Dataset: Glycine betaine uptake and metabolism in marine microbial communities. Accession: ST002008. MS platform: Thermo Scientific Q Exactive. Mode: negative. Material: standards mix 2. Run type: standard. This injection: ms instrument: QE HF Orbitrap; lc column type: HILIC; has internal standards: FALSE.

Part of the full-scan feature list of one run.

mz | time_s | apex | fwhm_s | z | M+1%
92.0494 | 603 | 1.7e5 | 33 | - | -
61.0164 | 604 | 6.0e5 | 6 | - | -
61.0095 | 604 | 1.9e5 | 13 | - | -
102.0549 | 605 | 1.4e5 | 34 | - | -
175.0616 | 606 | 2.9e5 | 19 | - | -
81.0446 | 607 | 2.6e5 | 14 | - | -
227.8695 | 607 | 2.2e5 | 48 | - | -
145.0510 | 607 | 6.8e5 | 11 | - | -
65.0133 | 607 | 5.0e5 | 10 | - | -
82.0398 | 607 | 4.9e5 | 6 | - | -
148.0507 | 607 | 4.8e5 | 8 | - | -
136.0506 | 607 | 4.2e5 | 13 | - | -
68.0130 | 607 | 4.2e5 | 9 | - | -
122.0348 | 607 | 3.6e5 | 11 | - | -
60.9565 | 607 | 3.1e5 | 34 | - | -
186.0779 | 607 | 2.6e5 | 11 | - | -
124.0505 | 607 | 2.4e5 | 19 | - | -
111.0552 | 607 | 2.2e5 | 26 | - | -
161.0449 | 607 | 1.9e5 | 47 | - | -
162.0665 | 607 | 1.9e5 | 13 | - | -
146.0714 | 607 | 1.6e5 | 12 | - | -
74.0235 | 607 | 1.6e5 | 43 | - | -
111.0188 | 607 | 1.3e5 | 12 | - | -
199.1699 | 607 | 1.1e5 | 11 | - | -
511.1784 | 607 | 8.8e4 | 10 | - | -
157.0113 | 608 | 1.2e5 | 11 | - | -
284.2679 | 608 | 1.2e5 | 9 | - | -
341.1091 | 609 | 3.2e5 | 12 | - | -
289.0698 | 609 | 2.1e5 | 10 | - | -
141.0004 | 609 | 8.0e4 | 9 | - | -
114.9351 | 610 | 2.9e5 | 25 | - | -
100.0029 | 610 | 1.2e5 | 36 | - | -
89.0232 | 611 | 2.4e5 | 27 | - | -
154.9465 | 611 | 1.0e5 | 13 | - | -
76.9901 | 611 | 1.0e5 | 10 | - | -
171.0668 | 612 | 4.2e5 | 5 | - | -
565.2364 | 612 | 4.0e5 | 13 | 1 | 39
118.0400 | 612 | 3.9e5 | 11 | - | -
131.0353 | 612 | 3.8e5 | 11 | - | -
157.0510 | 612 | 3.3e5 | 10 | - | -
